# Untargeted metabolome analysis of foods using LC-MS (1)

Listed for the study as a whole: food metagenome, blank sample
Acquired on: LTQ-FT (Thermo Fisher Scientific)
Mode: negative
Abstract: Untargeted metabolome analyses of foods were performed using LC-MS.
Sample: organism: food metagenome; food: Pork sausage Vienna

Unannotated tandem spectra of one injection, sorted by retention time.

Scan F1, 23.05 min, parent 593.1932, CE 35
dominant [> 40 %] | 503.269
intermediate [10–40 %] | 341.095, 425.151, 583.595
minor [≤ 10 %] | 179.042, 251.027, 383.308, 442.980, 456.395, 473.010, 533.016, 547.215, 557.281, 574.507, 575.440

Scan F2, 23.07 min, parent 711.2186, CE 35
dominant [> 40 %] | 665.133
minor [≤ 10 %] | 369.233, 401.993, 442.827, 456.309, 502.856, 539.407, 572.737, 590.997, 604.826, 687.529, 693.651

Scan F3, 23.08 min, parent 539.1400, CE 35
dominant [> 40 %] | 503.292
intermediate [10–40 %] | 341.034, 425.073, 443.045
minor [≤ 10 %] | 161.004, 179.042, 281.085, 383.249, 521.341

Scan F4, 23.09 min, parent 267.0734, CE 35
dominant [> 40 %] | 134.950
intermediate [10–40 %] | 237.080

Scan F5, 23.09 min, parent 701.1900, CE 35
dominant [> 40 %] | 545.317, 587.291, 665.309
intermediate [10–40 %] | 340.781, 383.182, 425.000, 442.972, 503.078, 605.146
minor [≤ 10 %] | 647.268, 682.426

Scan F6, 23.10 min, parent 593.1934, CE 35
dominant [> 40 %] | 503.182
intermediate [10–40 %] | 340.989, 425.094, 473.182, 574.457
minor [≤ 10 %] | 251.257, 383.189, 443.015, 557.200, 575.378, 583.486

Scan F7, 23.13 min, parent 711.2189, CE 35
dominant [> 40 %] | 665.108
intermediate [10–40 %] | 364.036, 368.742, 689.516
minor [≤ 10 %] | 395.342, 425.422, 503.310, 644.271, 667.360, 674.250, 675.226, 693.437

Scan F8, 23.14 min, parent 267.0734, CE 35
dominant [> 40 %] | 134.939
intermediate [10–40 %] | 237.130

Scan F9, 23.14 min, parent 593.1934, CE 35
dominant [> 40 %] | 503.222
intermediate [10–40 %] | 340.274, 341.141, 443.898, 455.162, 533.128, 574.389

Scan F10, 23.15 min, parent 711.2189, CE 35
dominant [> 40 %] | 665.072, 666.186, 693.434, 694.227, 702.499
intermediate [10–40 %] | 369.139, 557.302, 581.338, 625.671, 668.539, 681.444, 694.846
minor [≤ 10 %] | 267.213, 306.093, 405.323, 676.408

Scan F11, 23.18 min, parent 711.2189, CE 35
dominant [> 40 %] | 665.230
intermediate [10–40 %] | 442.659, 613.119, 674.872, 693.256, 702.001, 702.649
minor [≤ 10 %] | 502.950, 574.141, 605.104, 620.204, 689.568

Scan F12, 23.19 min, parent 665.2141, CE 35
dominant [> 40 %] | 341.012, 407.083, 485.203, 503.054, 604.993, 629.369
intermediate [10–40 %] | 281.159, 383.083, 398.004, 425.124, 442.942, 506.384, 527.209, 545.567, 587.030, 597.976, 646.806, 648.346

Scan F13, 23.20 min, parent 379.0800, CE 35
dominant [> 40 %] | 341.261
intermediate [10–40 %] | 160.956, 267.115, 280.923, 343.201
minor [≤ 10 %] | 178.968, 217.024, 254.272, 263.013, 342.173

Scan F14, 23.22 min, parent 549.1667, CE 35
dominant [> 40 %] | 503.223
intermediate [10–40 %] | 341.076, 502.539
minor [≤ 10 %] | 161.071, 425.040, 443.035

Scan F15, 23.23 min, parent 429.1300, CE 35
dominant [> 40 %] | 134.935
minor [≤ 10 %] | 309.116, 344.826, 383.221, 384.896, 385.678, 411.367

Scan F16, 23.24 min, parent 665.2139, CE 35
dominant [> 40 %] | 341.100, 424.884, 443.023, 485.129, 503.345, 587.333, 605.024, 647.103, 656.125
intermediate [10–40 %] | 299.064, 407.102, 407.891, 409.326, 537.470, 545.647, 599.571, 619.090, 642.952

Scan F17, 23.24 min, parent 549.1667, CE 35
dominant [> 40 %] | 504.171
intermediate [10–40 %] | 342.198, 444.044, 503.238
minor [≤ 10 %] | 162.012, 178.934, 297.288, 303.902, 317.087, 370.136, 394.069, 425.996, 454.335, 504.820, 508.664, 532.338

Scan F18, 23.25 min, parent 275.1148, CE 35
dominant [> 40 %] | 153.974
intermediate [10–40 %] | 208.166
minor [≤ 10 %] | 138.120, 146.143, 164.096

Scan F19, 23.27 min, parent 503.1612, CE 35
dominant [> 40 %] | 323.134
intermediate [10–40 %] | 161.013, 178.845, 340.969, 429.221, 442.872, 457.200, 467.334, 484.141, 485.114
minor [≤ 10 %] | 206.209, 281.052, 305.171, 413.657, 418.673, 431.368, 460.240, 468.169

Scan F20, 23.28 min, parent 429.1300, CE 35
dominant [> 40 %] | 135.027
minor [≤ 10 %] | 383.047, 385.423, 411.092

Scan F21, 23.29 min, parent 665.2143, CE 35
dominant [> 40 %] | 341.063, 397.158, 484.985
intermediate [10–40 %] | 203.174, 305.228, 323.277, 346.934, 383.329, 424.969, 442.982, 499.029, 502.335, 536.930, 545.517, 587.279, 605.232, 619.137, 655.917

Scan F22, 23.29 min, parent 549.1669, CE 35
dominant [> 40 %] | 504.045
intermediate [10–40 %] | 341.804, 503.005
minor [≤ 10 %] | 160.879, 340.785, 452.173, 454.165, 476.174, 505.104, 514.025, 531.493

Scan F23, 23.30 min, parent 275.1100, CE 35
dominant [> 40 %] | 154.053
intermediate [10–40 %] | 208.023
minor [≤ 10 %] | 138.068, 146.136, 257.152

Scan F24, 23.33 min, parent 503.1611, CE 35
dominant [> 40 %] | 323.237
intermediate [10–40 %] | 161.046, 179.076, 221.148, 341.107, 424.904, 466.921, 485.016, 485.651
minor [≤ 10 %] | 270.078, 293.101, 306.059, 327.148, 396.805, 400.300, 413.260, 442.939, 456.978

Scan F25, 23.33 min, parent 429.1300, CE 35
dominant [> 40 %] | 134.952
minor [≤ 10 %] | 368.946, 383.030, 385.239

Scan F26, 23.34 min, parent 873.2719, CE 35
dominant [> 40 %] | 776.985, 783.109, 784.983, 826.818, 843.452
intermediate [10–40 %] | 612.262, 651.194, 805.959, 855.667

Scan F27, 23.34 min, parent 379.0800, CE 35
dominant [> 40 %] | 341.259
intermediate [10–40 %] | 161.038, 267.075, 343.117
minor [≤ 10 %] | 113.003, 178.922, 251.054, 263.015, 281.099, 288.995, 293.094, 323.209, 342.104, 361.392

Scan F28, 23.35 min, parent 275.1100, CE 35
dominant [> 40 %] | 154.019
intermediate [10–40 %] | 208.057
minor [≤ 10 %] | 137.979, 146.088, 257.091

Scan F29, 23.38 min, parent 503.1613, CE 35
dominant [> 40 %] | 323.139
intermediate [10–40 %] | 179.054, 341.089, 425.112, 485.191
minor [≤ 10 %] | 161.137, 221.023, 235.199, 267.007, 272.157, 280.800, 293.282, 298.197, 362.894, 374.120, 383.327, 415.011, 457.256

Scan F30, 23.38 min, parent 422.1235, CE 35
dominant [> 40 %] | 306.107
intermediate [10–40 %] | 272.187, 288.057
minor [≤ 10 %] | 254.080, 404.208

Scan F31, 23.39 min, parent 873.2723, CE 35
dominant [> 40 %] | 612.625, 801.384, 837.446
intermediate [10–40 %] | 326.753, 383.168, 563.775, 742.862, 757.846

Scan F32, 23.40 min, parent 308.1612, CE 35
dominant [> 40 %] | 114.056
intermediate [10–40 %] | 193.015
minor [≤ 10 %] | 128.090, 216.147, 220.959, 235.064, 262.093, 264.332, 290.216

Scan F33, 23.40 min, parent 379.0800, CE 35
dominant [> 40 %] | 341.127
intermediate [10–40 %] | 161.006, 179.048, 267.195, 343.256
minor [≤ 10 %] | 124.902, 180.055, 218.026, 251.314, 262.805, 281.004, 335.211, 361.383, 362.208

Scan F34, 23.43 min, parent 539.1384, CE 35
dominant [> 40 %] | 425.131, 503.195
intermediate [10–40 %] | 161.018, 221.022, 340.991, 383.254, 443.085
minor [≤ 10 %] | 179.020, 280.804, 359.377, 485.224, 517.078, 520.407

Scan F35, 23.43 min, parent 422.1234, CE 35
dominant [> 40 %] | 306.111
minor [≤ 10 %] | 254.167, 272.185, 288.109, 404.124

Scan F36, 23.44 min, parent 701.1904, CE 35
dominant [> 40 %] | 665.199
intermediate [10–40 %] | 341.017, 383.281, 425.180, 443.064, 502.990, 545.316, 587.183, 605.016
minor [≤ 10 %] | 304.979, 444.178, 554.987, 585.188, 643.005, 662.987, 682.298

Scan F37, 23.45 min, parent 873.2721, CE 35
dominant [> 40 %] | 289.882, 513.253, 606.625, 654.180, 753.584, 798.184, 810.817, 838.767
intermediate [10–40 %] | 369.378, 742.571, 813.008, 854.119

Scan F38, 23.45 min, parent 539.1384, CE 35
dominant [> 40 %] | 503.126
intermediate [10–40 %] | 161.199, 179.110, 280.915, 341.163, 383.125, 405.126, 425.096, 443.242, 496.230, 504.319, 505.223
minor [≤ 10 %] | 221.013, 265.963, 441.282, 451.242, 481.084, 501.329

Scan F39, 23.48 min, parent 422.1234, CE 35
dominant [> 40 %] | 306.086
intermediate [10–40 %] | 272.197, 288.152
minor [≤ 10 %] | 254.095, 404.196

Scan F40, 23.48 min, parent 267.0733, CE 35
dominant [> 40 %] | 134.962
minor [≤ 10 %] | 237.176

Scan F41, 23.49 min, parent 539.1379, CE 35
dominant [> 40 %] | 503.261
intermediate [10–40 %] | 160.984, 179.120, 280.872, 341.152, 383.165, 424.976
minor [≤ 10 %] | 221.128, 442.528, 443.194, 520.337, 521.289

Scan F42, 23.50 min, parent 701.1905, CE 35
dominant [> 40 %] | 545.263, 665.386
intermediate [10–40 %] | 340.981, 425.240, 442.964, 587.279, 605.127
minor [≤ 10 %] | 263.045, 383.334, 502.748, 503.382, 603.278, 646.891, 664.656, 682.066

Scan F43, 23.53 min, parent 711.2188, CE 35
dominant [> 40 %] | 665.027
intermediate [10–40 %] | 687.997
minor [≤ 10 %] | 254.913, 369.108, 443.260, 534.251, 544.332, 618.818, 665.628, 673.665, 692.818

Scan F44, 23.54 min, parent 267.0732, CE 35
dominant [> 40 %] | 134.927
minor [≤ 10 %] | 237.100

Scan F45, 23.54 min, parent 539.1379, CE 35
dominant [> 40 %] | 503.327
intermediate [10–40 %] | 161.101, 179.014, 280.993, 340.965, 383.140, 425.139, 443.159
minor [≤ 10 %] | 221.021, 359.442, 377.073, 520.490

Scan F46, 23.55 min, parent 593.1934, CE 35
dominant [> 40 %] | 503.269
intermediate [10–40 %] | 251.301, 340.996, 442.911, 562.421
minor [≤ 10 %] | 179.117, 281.089, 383.269, 425.072, 456.291, 464.158, 533.078, 536.381, 556.939

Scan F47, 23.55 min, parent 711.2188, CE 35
dominant [> 40 %] | 613.971, 666.069, 668.242
intermediate [10–40 %] | 342.104, 369.997, 502.804, 504.015, 547.310, 554.524, 590.288, 596.412, 606.460, 692.107, 693.321
minor [≤ 10 %] | 322.677, 444.383, 581.299, 657.391

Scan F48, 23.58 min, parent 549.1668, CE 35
dominant [> 40 %] | 503.175
intermediate [10–40 %] | 340.998
minor [≤ 10 %] | 442.859

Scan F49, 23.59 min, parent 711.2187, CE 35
dominant [> 40 %] | 665.018
intermediate [10–40 %] | 369.160, 503.319, 505.433, 606.476, 630.338, 665.668, 692.239, 693.384, 701.451
minor [≤ 10 %] | 368.330, 442.967, 571.185, 603.392, 608.813, 651.458, 676.246, 681.950

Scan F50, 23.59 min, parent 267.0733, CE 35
dominant [> 40 %] | 135.033
minor [≤ 10 %] | 237.137

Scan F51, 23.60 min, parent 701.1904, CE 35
dominant [> 40 %] | 545.234, 587.091, 604.957, 665.119
intermediate [10–40 %] | 281.067, 383.201, 443.080, 460.221, 502.444, 503.215
minor [≤ 10 %] | 267.156, 341.282, 359.251, 425.077, 605.649, 636.715, 654.821, 683.205

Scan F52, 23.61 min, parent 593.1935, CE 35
dominant [> 40 %] | 503.195
intermediate [10–40 %] | 251.156, 340.972, 425.169, 442.931, 574.225
minor [≤ 10 %] | 221.017, 281.271, 306.031, 383.284, 419.039, 473.297, 501.399, 546.995, 548.159, 557.025, 557.732, 575.099

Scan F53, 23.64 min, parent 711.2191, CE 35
dominant [> 40 %] | 665.078
minor [≤ 10 %] | 369.226, 479.471, 533.221, 549.136, 590.306, 669.299, 673.095, 684.904, 691.185, 692.593, 693.874

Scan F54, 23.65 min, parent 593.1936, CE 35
dominant [> 40 %] | 503.260
intermediate [10–40 %] | 251.151, 341.000, 442.868, 546.809, 557.320
minor [≤ 10 %] | 383.203, 424.933, 437.279, 459.374, 473.030, 517.134, 558.346, 574.433, 575.136

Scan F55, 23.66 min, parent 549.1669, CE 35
dominant [> 40 %] | 503.973
minor [≤ 10 %] | 218.930, 306.086, 340.963, 341.939, 351.358, 435.314, 442.760, 444.144, 462.316, 522.182, 532.019

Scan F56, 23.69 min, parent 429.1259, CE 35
dominant [> 40 %] | 134.936
intermediate [10–40 %] | 382.920, 385.253
minor [≤ 10 %] | 268.131, 385.971, 393.399, 411.217

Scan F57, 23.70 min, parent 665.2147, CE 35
dominant [> 40 %] | 272.777, 402.337, 485.281, 527.111, 587.370, 605.395, 646.330
intermediate [10–40 %] | 322.944, 334.110, 397.167, 398.957, 422.247, 503.279, 586.664, 600.340, 620.407, 642.928, 645.259

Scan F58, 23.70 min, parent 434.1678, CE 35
dominant [> 40 %] | 416.293
intermediate [10–40 %] | 208.149, 306.145
minor [≤ 10 %] | 225.146, 336.170, 398.027

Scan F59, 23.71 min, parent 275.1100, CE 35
dominant [> 40 %] | 154.070
intermediate [10–40 %] | 208.067
minor [≤ 10 %] | 138.062, 145.913, 164.055, 213.136, 257.112

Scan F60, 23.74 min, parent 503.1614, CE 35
dominant [> 40 %] | 160.939, 323.084
intermediate [10–40 %] | 221.059, 245.095, 246.060, 262.965, 341.246, 413.232, 423.300, 457.134, 459.184, 484.433, 485.396
minor [≤ 10 %] | 167.180, 267.006, 365.021, 425.242, 458.146

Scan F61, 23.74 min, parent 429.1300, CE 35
dominant [> 40 %] | 134.970
minor [≤ 10 %] | 368.992

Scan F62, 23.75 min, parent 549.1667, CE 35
dominant [> 40 %] | 504.115
intermediate [10–40 %] | 502.830
minor [≤ 10 %] | 341.076, 342.041, 370.116, 373.266, 403.918, 406.326, 446.085, 460.449, 477.060, 505.158, 506.463, 514.028, 516.531, 531.759

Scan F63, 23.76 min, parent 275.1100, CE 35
dominant [> 40 %] | 154.060
intermediate [10–40 %] | 208.038
minor [≤ 10 %] | 257.047

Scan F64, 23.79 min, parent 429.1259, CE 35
dominant [> 40 %] | 134.912
minor [≤ 10 %] | 322.039, 341.417, 383.084, 385.206

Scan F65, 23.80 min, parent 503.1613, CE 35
dominant [> 40 %] | 323.251, 485.368
intermediate [10–40 %] | 413.361, 443.298, 457.182, 459.142, 484.505
minor [≤ 10 %] | 161.014, 179.030, 221.180, 235.211, 280.749, 332.963, 341.215, 406.832, 455.439, 467.165, 486.274

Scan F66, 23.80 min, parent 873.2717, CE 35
dominant [> 40 %] | 309.301, 578.865, 724.417, 826.540, 827.478, 837.239
intermediate [10–40 %] | 765.054, 774.907, 783.230, 811.753, 854.672

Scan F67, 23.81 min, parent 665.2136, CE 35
dominant [> 40 %] | 323.279, 341.165, 398.050, 408.205, 425.051, 545.385, 575.313, 646.879
intermediate [10–40 %] | 281.921, 359.956, 394.987, 443.071, 449.254, 502.654, 549.624, 608.756, 628.992, 635.238

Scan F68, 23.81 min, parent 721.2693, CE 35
dominant [> 40 %] | 703.316
intermediate [10–40 %] | 574.292, 686.177
minor [≤ 10 %] | 556.317, 592.393

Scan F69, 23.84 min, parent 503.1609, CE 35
dominant [> 40 %] | 323.232, 413.116, 484.537
intermediate [10–40 %] | 221.085, 262.768, 275.017, 443.108, 457.144, 459.450, 467.250, 485.290
minor [≤ 10 %] | 151.101, 161.003, 178.852, 333.353, 341.015, 374.244, 414.061

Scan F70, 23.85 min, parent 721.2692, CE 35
dominant [> 40 %] | 703.271
intermediate [10–40 %] | 574.292, 686.450
minor [≤ 10 %] | 556.171, 557.261, 592.396, 685.628, 704.378

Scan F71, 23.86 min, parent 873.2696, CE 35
dominant [> 40 %] | 775.324, 783.358, 855.107
intermediate [10–40 %] | 641.443, 642.057, 651.374, 713.495, 746.720, 753.570, 835.110, 839.454

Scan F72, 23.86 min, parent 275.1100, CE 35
dominant [> 40 %] | 154.056
intermediate [10–40 %] | 208.115
minor [≤ 10 %] | 146.021, 241.149, 257.043

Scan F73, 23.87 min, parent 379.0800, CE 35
dominant [> 40 %] | 341.068
intermediate [10–40 %] | 160.906, 179.091, 267.188, 343.126, 360.720
minor [≤ 10 %] | 209.138, 217.042, 263.012, 263.780, 280.940, 289.182, 308.956, 310.320, 333.248, 334.195, 335.288, 345.350

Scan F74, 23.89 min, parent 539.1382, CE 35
dominant [> 40 %] | 503.156
intermediate [10–40 %] | 160.932, 340.831, 424.872, 443.025
minor [≤ 10 %] | 179.052, 220.980, 323.081, 377.268, 383.183, 388.885, 406.153, 408.061, 441.061, 493.436, 505.202, 521.353
